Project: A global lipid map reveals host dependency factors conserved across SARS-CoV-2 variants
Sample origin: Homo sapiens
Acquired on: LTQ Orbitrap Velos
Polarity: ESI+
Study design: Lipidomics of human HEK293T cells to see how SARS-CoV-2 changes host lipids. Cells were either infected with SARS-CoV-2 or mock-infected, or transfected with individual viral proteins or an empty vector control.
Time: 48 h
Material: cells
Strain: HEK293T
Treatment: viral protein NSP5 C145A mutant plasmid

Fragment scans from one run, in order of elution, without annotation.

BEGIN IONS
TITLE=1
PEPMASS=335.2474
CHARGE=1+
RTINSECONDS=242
238.236 12
274.215 100
299.238 22
END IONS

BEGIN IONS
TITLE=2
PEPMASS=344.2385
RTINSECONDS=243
200.099 6
238.859 6
262.252 5
263.241 3
269.014 3
282.246 77
283.268 100
284.241 7
286.296 3
312.346 3
313.335 6
326.342 20
327.199 21
328.051 3
END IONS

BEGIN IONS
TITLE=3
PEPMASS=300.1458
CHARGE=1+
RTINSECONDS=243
100.076 1
133.065 1
204.778 1
238.217 10
239.221 10
254.212 2
255.216 2
265.723 1
268.263 2
269.267 1
281.259 1
282.262 1
295.067 1
300.146 100
END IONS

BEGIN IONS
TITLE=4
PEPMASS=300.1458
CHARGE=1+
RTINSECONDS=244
238.180 100
239.269 24
268.300 8
281.291 41
282.286 20
283.292 7
END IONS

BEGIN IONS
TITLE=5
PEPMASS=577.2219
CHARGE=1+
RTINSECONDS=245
239.252 31
247.293 24
308.367 31
341.318 29
413.688 32
459.366 24
489.172 27
495.227 62
517.268 45
519.230 57
558.511 41
559.298 100
560.291 41
568.261 23
END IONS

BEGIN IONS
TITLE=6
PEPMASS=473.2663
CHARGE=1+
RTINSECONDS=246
240.831 22
330.237 35
344.184 13
385.304 15
386.379 17
391.241 38
412.975 56
415.224 74
416.398 18
429.200 17
435.132 17
437.738 21
455.260 100
456.383 74
END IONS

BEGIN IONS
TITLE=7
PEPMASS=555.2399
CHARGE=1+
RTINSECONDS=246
133.084 31
135.087 8
173.118 13
191.116 19
264.198 5
271.110 52
285.131 94
311.136 100
405.205 81
417.307 11
421.221 14
449.385 5
537.363 46
546.828 6
END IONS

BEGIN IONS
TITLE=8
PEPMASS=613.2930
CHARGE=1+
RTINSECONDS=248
356.162 53
357.018 37
358.053 58
365.290 31
367.367 28
410.278 27
473.451 40
475.438 23
531.289 21
537.250 24
552.778 54
555.328 79
556.214 27
595.299 100
END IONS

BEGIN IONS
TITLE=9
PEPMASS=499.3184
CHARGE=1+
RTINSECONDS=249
242.890 14
313.186 21
357.202 48
365.247 65
367.185 15
405.220 49
411.451 19
439.220 47
441.274 100
442.141 23
454.933 19
469.443 16
481.333 81
482.358 97
END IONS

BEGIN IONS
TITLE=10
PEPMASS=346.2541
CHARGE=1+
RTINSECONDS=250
102.035 4
118.010 3
119.154 20
200.102 45
212.181 7
213.108 10
217.149 3
264.214 4
284.226 100
285.261 58
286.277 3
287.209 14
327.301 42
328.296 25
END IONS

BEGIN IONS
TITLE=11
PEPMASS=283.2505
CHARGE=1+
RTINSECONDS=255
91.126 7
109.966 8
116.071 13
145.925 5
203.826 6
207.808 6
232.231 6
259.096 6
264.151 6
283.247 100
END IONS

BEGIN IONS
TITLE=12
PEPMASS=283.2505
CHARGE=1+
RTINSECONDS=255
89.026 10
95.098 9
109.096 9
112.043 7
113.138 6
133.178 21
177.163 10
183.027 8
195.054 6
223.137 8
226.112 8
255.160 7
265.157 100
266.287 7
END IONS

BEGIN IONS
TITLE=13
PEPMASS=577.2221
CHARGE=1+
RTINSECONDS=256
239.262 36
290.100 30
315.322 47
349.884 36
437.896 28
494.412 57
509.082 34
517.384 47
518.805 64
524.400 29
532.369 32
559.519 100
560.408 30
561.423 28
END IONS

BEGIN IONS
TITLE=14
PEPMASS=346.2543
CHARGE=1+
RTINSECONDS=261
118.051 14
119.156 2
200.148 100
201.184 11
203.135 2
212.267 3
213.240 7
264.197 87
265.221 13
285.335 4
287.282 5
328.358 4
END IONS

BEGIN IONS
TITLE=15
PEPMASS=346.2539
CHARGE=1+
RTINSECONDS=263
118.051 13
119.147 29
130.072 3
169.215 5
200.203 50
201.186 5
213.177 9
226.286 8
262.223 4
264.230 100
284.322 96
285.295 64
287.283 5
310.806 7
END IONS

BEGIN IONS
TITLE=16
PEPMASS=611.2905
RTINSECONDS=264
176.827 1
177.203 1
196.214 1
246.277 1
265.719 1
273.698 1
287.048 1
310.906 1
324.266 1
420.384 2
473.346 28
541.723 1
551.211 2
611.290 100
END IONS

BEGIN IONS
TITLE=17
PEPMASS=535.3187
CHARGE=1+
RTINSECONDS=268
173.168 15
184.171 13
397.299 23
423.182 12
453.263 18
462.469 19
475.214 30
477.261 56
488.296 16
491.268 41
499.253 17
502.106 20
516.561 24
517.343 100
END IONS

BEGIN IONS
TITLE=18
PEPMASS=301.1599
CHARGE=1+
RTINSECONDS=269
90.000 9
99.128 11
178.183 4
185.187 5
194.087 6
211.226 7
231.180 5
239.251 22
240.249 100
257.204 5
265.232 17
269.336 8
283.255 43
284.214 9
END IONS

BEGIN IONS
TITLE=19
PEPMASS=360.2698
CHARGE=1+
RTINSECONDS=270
118.120 14
175.180 21
200.154 100
207.103 7
212.108 82
213.130 78
285.243 15
294.144 6
298.311 7
299.292 14
301.238 29
302.275 7
315.024 7
342.270 62
END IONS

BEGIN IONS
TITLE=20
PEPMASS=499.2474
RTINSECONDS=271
195.070 6
209.208 4
271.332 6
327.342 5
337.271 4
357.261 17
365.316 5
367.291 5
437.410 5
438.657 5
440.713 10
441.442 100
481.442 23
482.429 30
END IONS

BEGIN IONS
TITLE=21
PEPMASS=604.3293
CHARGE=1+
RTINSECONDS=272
101.997 6
135.081 100
175.195 6
204.913 7
209.119 34
229.938 6
277.807 6
401.472 6
419.222 7
444.527 6
492.111 6
492.242 5
493.262 11
579.698 6
END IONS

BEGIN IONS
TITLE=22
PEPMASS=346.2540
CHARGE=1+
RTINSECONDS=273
118.141 24
119.136 31
120.089 5
135.102 8
157.132 6
200.235 79
242.292 12
245.068 7
264.297 100
265.137 6
284.278 21
286.352 5
287.358 57
328.163 38
END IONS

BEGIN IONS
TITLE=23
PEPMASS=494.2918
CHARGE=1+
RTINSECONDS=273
135.081 30
136.084 14
313.121 3
369.183 5
419.222 13
420.226 100
439.130 4
END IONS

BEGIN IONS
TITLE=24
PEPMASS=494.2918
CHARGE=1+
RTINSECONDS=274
107.137 2
108.067 2
134.990 40
136.004 18
383.078 3
384.282 8
419.231 13
420.228 100
439.228 11
477.273 5
END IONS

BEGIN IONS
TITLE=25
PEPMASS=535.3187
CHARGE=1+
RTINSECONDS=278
226.287 13
304.187 9
353.281 20
387.068 13
396.263 10
412.339 10
431.122 8
456.388 14
475.228 10
476.347 12
477.426 82
491.594 8
517.360 100
525.857 14
END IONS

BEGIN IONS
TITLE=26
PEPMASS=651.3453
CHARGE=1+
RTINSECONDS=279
243.121 14
397.688 20
410.390 21
451.199 18
455.017 16
517.229 100
518.334 17
557.423 28
569.344 28
591.226 26
592.269 23
593.317 29
615.584 25
634.434 40
END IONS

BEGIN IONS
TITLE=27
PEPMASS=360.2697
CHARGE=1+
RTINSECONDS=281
118.097 11
200.160 100
201.162 3
213.226 11
214.168 46
278.077 28
285.312 6
298.289 8
301.293 11
311.320 4
341.307 5
342.276 22
343.316 4
351.721 3
END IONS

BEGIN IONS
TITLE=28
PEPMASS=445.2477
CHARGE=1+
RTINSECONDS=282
198.989 8
287.229 7
358.311 9
363.028 17
383.456 11
384.352 7
385.231 13
387.240 39
388.136 6
404.232 10
426.323 40
427.319 53
428.960 100
437.150 18
END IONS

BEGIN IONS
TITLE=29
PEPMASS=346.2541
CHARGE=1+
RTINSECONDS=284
102.101 18
119.099 77
120.135 13
130.072 4
147.098 12
200.239 9
215.243 3
264.306 10
269.327 4
284.328 20
285.277 25
286.267 3
287.329 8
328.336 100
END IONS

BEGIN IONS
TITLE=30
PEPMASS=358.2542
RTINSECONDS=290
252.170 10
276.195 39
276.888 13
281.212 17
283.289 25
292.859 15
295.279 12
297.320 40
299.291 16
313.181 35
314.329 12
326.373 10
340.404 100
341.336 74
END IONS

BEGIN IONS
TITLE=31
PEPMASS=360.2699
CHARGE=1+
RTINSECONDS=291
118.047 19
132.060 4
135.141 5
165.205 6
200.108 61
213.147 5
214.217 32
216.130 5
277.258 6
278.221 100
301.194 7
311.154 8
342.343 8
351.763 5
END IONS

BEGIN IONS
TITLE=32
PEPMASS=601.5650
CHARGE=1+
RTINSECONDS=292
240.214 4
301.160 29
302.120 2
416.433 2
472.097 2
496.098 3
519.206 4
543.142 4
566.272 2
571.289 2
583.475 12
584.420 100
585.060 6
END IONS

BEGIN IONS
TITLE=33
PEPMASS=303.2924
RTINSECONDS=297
105.034 4
240.233 15
241.236 26
242.239 100
303.292 41
END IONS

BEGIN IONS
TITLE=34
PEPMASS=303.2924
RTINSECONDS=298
240.261 17
241.256 100
242.246 20
END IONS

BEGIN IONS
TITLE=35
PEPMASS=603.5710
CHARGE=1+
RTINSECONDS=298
240.265 10
252.156 11
265.276 16
302.277 100
303.275 81
465.426 20
516.362 17
521.316 19
524.813 39
525.466 17
535.371 12
542.924 11
585.352 32
586.384 24
END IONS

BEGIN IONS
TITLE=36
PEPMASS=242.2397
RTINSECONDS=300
59.084 2
81.089 2
82.104 4
85.081 4
94.984 4
115.114 5
156.177 3
165.147 3
166.137 2
183.205 39
184.223 100
213.210 39
END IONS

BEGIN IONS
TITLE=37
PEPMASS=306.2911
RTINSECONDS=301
83.103 19
114.141 8
119.069 13
123.110 9
241.282 19
270.105 100
275.295 25
288.266 82
END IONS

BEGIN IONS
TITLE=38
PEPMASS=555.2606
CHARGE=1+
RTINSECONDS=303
199.166 5
235.140 14
303.255 3
321.303 3
383.195 55
401.175 5
433.173 3
451.225 2
469.254 100
537.630 6
END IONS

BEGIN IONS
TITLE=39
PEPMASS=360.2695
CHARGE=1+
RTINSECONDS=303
200.125 13
217.205 2
278.267 13
301.303 4
311.157 100
319.149 4
328.209 3
END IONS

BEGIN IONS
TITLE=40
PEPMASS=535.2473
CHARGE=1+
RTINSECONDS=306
320.283 21
328.877 26
369.302 20
403.414 22
413.301 28
453.202 80
475.262 46
489.529 29
500.209 21
507.853 21
516.513 33
517.358 100
518.239 27
520.271 34
END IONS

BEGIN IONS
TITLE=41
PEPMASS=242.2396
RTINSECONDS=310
83.091 17
86.109 10
111.138 2
123.005 4
140.145 8
168.209 14
169.087 14
184.134 21
196.219 12
199.970 7
207.195 25
212.251 12
224.075 100
225.158 34
END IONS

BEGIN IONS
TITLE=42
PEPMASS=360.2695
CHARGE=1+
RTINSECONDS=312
98.111 6
99.126 5
118.109 10
200.168 24
256.246 6
261.141 5
278.246 32
279.166 6
301.370 12
311.222 14
325.230 7
341.384 100
342.250 51
343.290 7
END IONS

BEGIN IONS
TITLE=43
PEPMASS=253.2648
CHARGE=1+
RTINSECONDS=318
69.098 8
125.002 8
135.033 11
141.135 4
151.176 19
165.162 3
168.941 19
176.977 23
197.091 28
197.772 6
211.111 49
217.070 64
235.206 100
END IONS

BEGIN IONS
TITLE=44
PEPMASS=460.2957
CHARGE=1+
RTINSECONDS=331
133.131 16
178.129 7
317.239 8
360.338 6
363.374 17
379.135 6
380.401 100
389.182 12
399.359 14
402.385 6
416.364 9
417.371 7
442.414 30
443.394 87
END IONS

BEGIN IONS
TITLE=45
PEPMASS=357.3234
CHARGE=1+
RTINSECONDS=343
199.174 12
208.081 10
240.192 8
247.265 34
265.310 100
269.255 20
282.345 59
283.250 57
299.337 67
312.385 15
321.304 11
326.381 10
338.363 8
339.272 90
END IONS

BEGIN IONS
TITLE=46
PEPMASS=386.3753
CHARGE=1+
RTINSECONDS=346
109.945 44
127.884 27
157.102 69
174.222 27
219.885 27
231.020 31
241.236 29
254.312 30
325.276 100
351.400 26
END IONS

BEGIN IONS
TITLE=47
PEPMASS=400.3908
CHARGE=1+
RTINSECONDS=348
102.110 100
232.092 5
233.249 10
299.285 8
300.292 4
313.286 5
339.369 14
382.371 7
383.286 4
END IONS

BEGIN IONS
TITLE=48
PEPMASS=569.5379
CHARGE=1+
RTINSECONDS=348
135.080 52
230.233 48
277.767 39
285.213 43
325.344 100
431.387 30
487.138 53
497.690 72
501.142 23
509.259 46
511.288 60
539.757 25
551.420 65
552.327 23
END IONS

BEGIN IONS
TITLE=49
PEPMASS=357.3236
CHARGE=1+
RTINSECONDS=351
111.016 72
138.834 55
159.064 58
176.109 65
240.222 100
350.129 65
END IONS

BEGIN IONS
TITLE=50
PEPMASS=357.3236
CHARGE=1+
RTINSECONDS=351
137.152 2
229.260 2
265.227 21
283.223 13
299.273 100
312.347 2
314.331 3
323.066 3
329.305 3
339.393 9
340.318 4
END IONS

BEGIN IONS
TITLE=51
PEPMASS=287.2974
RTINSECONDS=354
240.233 8
241.236 48
242.240 23
287.297 100
END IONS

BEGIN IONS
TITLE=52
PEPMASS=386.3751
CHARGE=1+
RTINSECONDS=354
106.139 62
114.125 66
119.153 54
128.053 57
246.200 61
253.289 55
255.181 67
265.188 53
324.111 100
325.275 65
335.790 71
END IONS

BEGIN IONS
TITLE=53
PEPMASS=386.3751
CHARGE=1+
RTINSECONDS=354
88.100 100
299.284 30
313.340 12
368.439 4
END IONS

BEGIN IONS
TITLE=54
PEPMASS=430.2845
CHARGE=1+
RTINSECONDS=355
218.881 66
321.090 21
328.298 14
340.847 47
342.167 48
343.267 15
345.934 18
350.416 34
372.271 15
411.334 23
412.331 84
413.462 100
421.254 34
421.932 17
END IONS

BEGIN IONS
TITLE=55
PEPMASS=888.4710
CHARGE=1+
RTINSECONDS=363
209.077 3
419.162 8
491.425 4
493.261 100
497.584 4
569.480 7
703.456 36
735.567 6
736.761 5
737.440 12
777.400 62
803.495 4
808.215 4
828.419 3
END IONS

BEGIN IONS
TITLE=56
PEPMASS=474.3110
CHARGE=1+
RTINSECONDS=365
199.218 2
259.206 2
314.241 2
323.395 4
357.298 2
392.290 4
394.418 26
395.324 3
399.227 5
401.356 4
414.326 3
416.375 4
456.211 24
457.340 100
END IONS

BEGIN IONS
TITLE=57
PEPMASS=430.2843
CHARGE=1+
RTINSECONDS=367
173.202 4
181.135 4
219.127 10
248.303 5
284.286 10
307.341 4
333.323 15
341.959 5
343.273 8
350.330 100
372.302 12
395.208 4
412.289 56
413.386 29
END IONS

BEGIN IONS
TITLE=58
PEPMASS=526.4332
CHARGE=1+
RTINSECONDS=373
271.247 2
315.253 4
327.224 4
508.461 11
509.463 100
510.068 53
END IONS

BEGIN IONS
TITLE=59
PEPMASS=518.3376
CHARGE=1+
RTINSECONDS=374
149.050 6
276.201 5
414.252 8
417.282 11
424.417 5
431.394 51
438.409 100
460.365 9
474.556 6
477.189 5
483.236 19
499.678 6
500.462 28
501.269 8
END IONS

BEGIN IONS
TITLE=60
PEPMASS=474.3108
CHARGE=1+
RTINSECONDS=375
243.244 6
321.006 12
335.243 17
336.309 6
371.401 6
375.281 6
392.033 8
394.293 72
415.200 4
416.284 11
429.215 5
439.200 5
443.309 16
457.211 100
END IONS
